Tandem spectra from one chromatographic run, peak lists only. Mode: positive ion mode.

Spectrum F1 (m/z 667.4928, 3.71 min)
# Strong (>30%)
343.215 / 344.219 / 345.230
# Medium (5-30%)
327.218 / 342.202 / 346.231 / 361.226 / 622.029 / 665.477
# Weak (<5%)
341.199

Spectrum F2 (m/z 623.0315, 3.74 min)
# Strong (>30%)
540.004 / 623.032
# Medium (5-30%)
393.964 / 413.970 / 415.967 / 455.983 / 475.990 / 477.986 / 541.005 / 558.015

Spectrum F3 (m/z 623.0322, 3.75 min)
# Strong (>30%)
477.986 / 540.004 / 623.032
# Medium (5-30%)
331.946 / 393.964 / 413.972 / 415.966 / 455.982 / 475.990 / 558.015

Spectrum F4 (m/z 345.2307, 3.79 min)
# Strong (>30%)
304.250 / 343.214 / 345.231
# Medium (5-30%)
105.043 / 107.058 / 119.062 / 145.079 / 147.093 / 157.080 / 185.118

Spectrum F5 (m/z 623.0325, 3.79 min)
# Strong (>30%)
540.004 / 558.016 / 623.032
# Medium (5-30%)
393.964 / 413.971 / 415.967 / 455.982 / 475.990 / 477.985 / 541.006

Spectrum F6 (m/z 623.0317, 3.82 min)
# Strong (>30%)
540.003 / 623.032
# Medium (5-30%)
393.965 / 413.971 / 415.966 / 455.983 / 475.989 / 477.986 / 541.006 / 558.015

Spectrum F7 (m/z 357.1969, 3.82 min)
# Strong (>30%)
131.062 / 145.079 / 147.059 / 151.053 / 155.065 / 157.080 / 169.082 / 183.097 / 195.099 / 197.115

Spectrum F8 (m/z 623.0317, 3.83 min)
# Strong (>30%)
477.984 / 540.003 / 623.032
# Medium (5-30%)
331.944 / 393.964 / 413.971 / 415.966 / 455.983 / 475.989 / 558.014

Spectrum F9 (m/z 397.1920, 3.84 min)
# Strong (>30%)
319.157 / 339.182 / 379.178 / 381.197 / 397.193
# Medium (5-30%)
131.062 / 171.097 / 183.099 / 321.171 / 380.184

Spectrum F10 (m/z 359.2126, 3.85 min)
# Strong (>30%)
105.044 / 119.060 / 143.064 / 145.078 / 195.099 / 197.115 / 215.124 / 315.183 / 357.193 / 359.211

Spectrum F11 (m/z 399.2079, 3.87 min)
# Strong (>30%)
399.207
# Medium (5-30%)
321.169 / 339.184 / 381.198 / 397.191
# Weak (<5%)
121.077 / 197.115 / 341.196 / 379.185 / 382.203

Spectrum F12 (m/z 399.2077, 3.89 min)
# Strong (>30%)
399.206
# Medium (5-30%)
321.173 / 339.184 / 381.196
# Weak (<5%)
145.079 / 157.080 / 197.114 / 215.125 / 341.198 / 382.200

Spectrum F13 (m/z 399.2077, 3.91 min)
# Strong (>30%)
381.196 / 399.207
# Medium (5-30%)
321.173 / 322.177 / 339.183 / 341.201 / 382.199
# Weak (<5%)
145.079 / 197.115 / 397.190

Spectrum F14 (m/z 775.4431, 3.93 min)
# Strong (>30%)
399.207
# Medium (5-30%)
381.198 / 397.191 / 400.212 / 401.222 / 403.239
# Weak (<5%)
339.184 / 395.176 / 398.198 / 402.225

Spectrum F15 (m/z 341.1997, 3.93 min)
# Strong (>30%)
130.977 / 341.199
# Medium (5-30%)
91.026 / 147.010 / 148.989 / 156.014 / 158.976 / 293.045 / 307.147 / 339.184

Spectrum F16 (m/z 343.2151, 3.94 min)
# Strong (>30%)
343.215
# Medium (5-30%)
98.948 / 130.978 / 135.094 / 143.064 / 148.991 / 156.014 / 341.199
# Weak (<5%)
131.063 / 147.008

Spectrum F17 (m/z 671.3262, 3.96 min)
# Strong (>30%)
343.215 / 353.162 / 355.179 / 671.323
# Medium (5-30%)
339.182 / 341.198 / 354.168 / 356.182 / 357.194 / 509.276

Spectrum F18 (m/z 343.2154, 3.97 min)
# Strong (>30%)
343.215
# Medium (5-30%)
341.198
# Weak (<5%)
93.041 / 105.043 / 109.077 / 119.057 / 133.079 / 145.080 / 147.096 / 171.096

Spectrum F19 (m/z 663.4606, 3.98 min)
# Strong (>30%)
343.215
# Medium (5-30%)
341.199 / 344.218 / 345.228
# Weak (<5%)
342.203

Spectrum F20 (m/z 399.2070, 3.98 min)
# Strong (>30%)
339.185 / 399.207
# Medium (5-30%)
95.057 / 119.056 / 121.078 / 157.080 / 321.173 / 337.172 / 341.197 / 397.193

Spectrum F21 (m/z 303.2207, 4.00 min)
# Strong (>30%)
93.042 / 105.043 / 107.059 / 119.061 / 121.076 / 133.077 / 145.079 / 149.074 / 157.079 / 159.096

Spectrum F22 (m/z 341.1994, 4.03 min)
# Strong (>30%)
341.200
# Medium (5-30%)
84.933 / 119.062 / 130.059 / 145.081 / 159.093 / 161.113 / 173.075 / 173.113 / 339.179

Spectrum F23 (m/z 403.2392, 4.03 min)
# Strong (>30%)
343.217 / 403.240
# Medium (5-30%)
105.042 / 107.058 / 127.053 / 143.064 / 185.113 / 341.198 / 344.217 / 401.224

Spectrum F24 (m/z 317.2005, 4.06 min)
# Strong (>30%)
105.043 / 119.061 / 131.062 / 133.078 / 145.079 / 147.094 / 157.080 / 159.060 / 161.075 / 171.097

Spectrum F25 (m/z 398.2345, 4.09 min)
# Strong (>30%)
398.235
# Medium (5-30%)
339.184
# Weak (<5%)
86.068 / 111.054 / 174.116 / 275.124 / 311.156 / 337.169 / 340.185 / 341.194

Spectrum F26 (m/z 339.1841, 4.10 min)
# Strong (>30%)
339.184
# Medium (5-30%)
133.083
# Weak (<5%)
81.041 / 109.076 / 131.061 / 145.079 / 155.061 / 157.077 / 169.081 / 337.171

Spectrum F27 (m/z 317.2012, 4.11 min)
# Strong (>30%)
105.043 / 119.061 / 131.062 / 133.078 / 145.079 / 147.094 / 157.080 / 159.095 / 161.076 / 183.098

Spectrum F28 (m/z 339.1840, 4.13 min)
# Strong (>30%)
339.183
# Medium (5-30%)
79.024 / 143.064 / 159.097 / 197.114
# Weak (<5%)
81.040 / 109.040 / 121.079 / 133.080 / 175.091

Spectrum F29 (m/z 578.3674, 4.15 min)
# Strong (>30%)
104.080 / 132.079 / 560.355 / 576.352 / 578.370
# Medium (5-30%)
105.082 / 259.155 / 283.009 / 561.358 / 562.364

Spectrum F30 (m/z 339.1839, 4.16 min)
# Strong (>30%)
339.183
# Medium (5-30%)
95.058 / 110.042 / 119.058 / 121.076 / 133.079 / 135.058 / 145.082 / 157.080 / 174.118

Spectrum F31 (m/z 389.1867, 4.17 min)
# Strong (>30%)
389.186
# Medium (5-30%)
145.080 / 183.099 / 195.099 / 285.169 / 305.131 / 359.181 / 387.206 / 387.254
# Weak (<5%)
131.061

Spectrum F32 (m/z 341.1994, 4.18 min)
# Strong (>30%)
339.181 / 341.199
# Medium (5-30%)
105.044 / 107.060 / 121.075 / 135.059 / 136.907 / 159.097 / 169.081
# Weak (<5%)
285.215

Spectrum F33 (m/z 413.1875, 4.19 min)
# Strong (>30%)
338.138
# Medium (5-30%)
145.078 / 157.080 / 169.081 / 183.098 / 279.122 / 295.117 / 339.146 / 353.165 / 355.181

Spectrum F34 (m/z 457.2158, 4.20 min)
# Strong (>30%)
397.191
# Medium (5-30%)
105.043 / 109.074 / 185.113 / 207.123 / 211.128 / 337.169 / 391.173 / 398.197 / 457.213

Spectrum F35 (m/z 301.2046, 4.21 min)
# Strong (>30%)
105.043 / 119.060 / 121.077 / 129.046 / 131.062 / 133.078 / 143.062 / 145.079 / 157.080 / 159.095

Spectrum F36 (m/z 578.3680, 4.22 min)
# Strong (>30%)
104.081 / 560.356 / 578.367
# Medium (5-30%)
132.079 / 561.360
# Weak (<5%)
86.066 / 105.083 / 426.247 / 427.242 / 562.363

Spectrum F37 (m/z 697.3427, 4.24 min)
# Strong (>30%)
697.342
# Medium (5-30%)
535.287 / 695.329
# Weak (<5%)
357.150 / 357.650 / 365.095 / 397.194 / 399.206 / 533.269 / 536.290

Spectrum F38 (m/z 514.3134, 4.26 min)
# Strong (>30%)
390.290 / 450.314 / 514.314
# Medium (5-30%)
357.150 / 379.274 / 391.296 / 434.322 / 451.319 / 454.292 / 455.297

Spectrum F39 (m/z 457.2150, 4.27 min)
# Strong (>30%)
397.193 / 457.215
# Medium (5-30%)
337.168 / 338.171 / 395.176 / 398.194 / 399.202
# Weak (<5%)
339.191 / 389.255 / 455.197

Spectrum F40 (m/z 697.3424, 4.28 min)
# Strong (>30%)
697.343
# Medium (5-30%)
325.203 / 339.185 / 340.194 / 343.212 / 397.193 / 399.203 / 401.223 / 535.285 / 695.324

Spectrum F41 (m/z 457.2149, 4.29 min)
# Strong (>30%)
337.167 / 397.193 / 457.215
# Medium (5-30%)
338.173 / 395.176 / 398.195 / 399.204 / 455.200
# Weak (<5%)
143.065 / 396.180

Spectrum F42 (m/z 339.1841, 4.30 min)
# Strong (>30%)
339.183
# Medium (5-30%)
107.060 / 117.047 / 126.006 / 131.061 / 133.081 / 145.078 / 147.093 / 167.136 / 337.183

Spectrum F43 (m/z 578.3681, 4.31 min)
# Strong (>30%)
104.081 / 560.356 / 578.366
# Medium (5-30%)
132.078 / 561.362 / 562.363
# Weak (<5%)
86.068 / 105.086 / 306.141 / 386.213

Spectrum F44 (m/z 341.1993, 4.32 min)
# Strong (>30%)
341.199
# Medium (5-30%)
108.979 / 126.007 / 131.062 / 154.005 / 157.078 / 171.094 / 302.996 / 332.020 / 339.184

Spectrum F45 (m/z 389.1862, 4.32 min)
# Strong (>30%)
387.206 / 389.187
# Medium (5-30%)
143.065 / 149.076 / 157.083 / 169.081 / 271.156 / 327.222 / 329.174 / 369.164

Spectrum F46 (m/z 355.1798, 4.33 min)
# Strong (>30%)
355.179
# Medium (5-30%)
353.167
# Weak (<5%)
105.044 / 109.075 / 133.078 / 159.092 / 169.082 / 183.098 / 191.125 / 276.117

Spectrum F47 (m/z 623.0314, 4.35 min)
# Strong (>30%)
477.986 / 540.005 / 623.031
# Medium (5-30%)
331.943 / 393.963 / 413.972 / 415.966 / 455.983 / 475.989 / 558.014

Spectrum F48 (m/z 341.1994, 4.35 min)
# Strong (>30%)
341.200
# Medium (5-30%)
107.058 / 145.079 / 147.094 / 211.132 / 339.186
# Weak (<5%)
107.994 / 108.980 / 149.073 / 285.207

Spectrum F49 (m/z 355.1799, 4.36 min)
# Strong (>30%)
355.180
# Medium (5-30%)
98.947 / 119.062 / 130.978 / 148.991 / 191.005 / 293.042 / 311.052 / 315.151 / 353.165

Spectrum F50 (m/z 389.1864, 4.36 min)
# Strong (>30%)
389.187
# Medium (5-30%)
219.047
# Weak (<5%)
105.042 / 175.055 / 327.185 / 329.162 / 341.169 / 345.190 / 371.176 / 387.209

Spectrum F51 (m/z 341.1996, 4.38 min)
# Strong (>30%)
339.184 / 341.199
# Weak (<5%)
107.060 / 119.059 / 121.077 / 144.069 / 169.084 / 171.096 / 173.109 / 177.111

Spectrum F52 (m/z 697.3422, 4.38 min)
# Strong (>30%)
697.343
# Medium (5-30%)
383.178 / 535.285
# Weak (<5%)
339.184 / 357.150 / 383.207 / 385.198 / 385.225 / 399.213 / 536.287

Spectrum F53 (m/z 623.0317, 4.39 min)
# Strong (>30%)
540.004 / 623.032
# Medium (5-30%)
331.945 / 393.965 / 415.966 / 455.983 / 475.989 / 477.984 / 541.006 / 558.015

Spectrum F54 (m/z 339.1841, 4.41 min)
# Strong (>30%)
339.184
# Weak (<5%)
93.043 / 133.078 / 135.092 / 147.097 / 159.095 / 195.119 / 299.187 / 311.155 / 330.172

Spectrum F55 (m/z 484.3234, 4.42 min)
# Strong (>30%)
104.080 / 132.078 / 484.322
# Medium (5-30%)
107.061 / 133.079 / 135.096 / 145.080 / 215.165 / 233.173 / 329.168

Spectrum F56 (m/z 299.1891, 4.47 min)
# Strong (>30%)
105.043 / 119.060 / 133.078 / 143.064 / 145.079 / 157.080 / 159.096 / 183.097 / 197.114 / 253.181

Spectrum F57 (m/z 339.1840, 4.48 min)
# Strong (>30%)
339.184
# Weak (<5%)
91.026 / 107.059 / 117.044 / 121.076 / 133.078 / 187.127 / 295.197 / 301.133 / 329.177

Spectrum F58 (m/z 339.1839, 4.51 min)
# Strong (>30%)
339.184
# Medium (5-30%)
121.075 / 131.062 / 157.081
# Weak (<5%)
91.024 / 133.078 / 147.094 / 173.113 / 184.102 / 337.170

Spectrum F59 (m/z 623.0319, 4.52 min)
# Strong (>30%)
540.004 / 623.032
# Medium (5-30%)
393.964 / 413.972 / 415.966 / 455.983 / 475.989 / 477.985 / 541.005 / 558.015

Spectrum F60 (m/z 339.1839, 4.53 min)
# Strong (>30%)
339.182
# Medium (5-30%)
93.040 / 95.057 / 105.043 / 133.075 / 161.110 / 181.076 / 185.114 / 187.131 / 337.168

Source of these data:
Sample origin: Sarcophyton glaucum
MS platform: maXis
Preparation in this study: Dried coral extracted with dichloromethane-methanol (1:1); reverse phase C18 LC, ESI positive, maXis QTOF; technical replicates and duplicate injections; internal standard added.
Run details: material: soft coral crude extract; latitude and longitude as deposited: 7.21 N, 134.38 E; method: C18 reverse phase, ESI positive, maXis; strain: S. glaucum clade F; setting: Neco Channel; extract: dichloromethane-methanol (1:1)
Project: Sarcophyton coral samples from Palau
Keywords: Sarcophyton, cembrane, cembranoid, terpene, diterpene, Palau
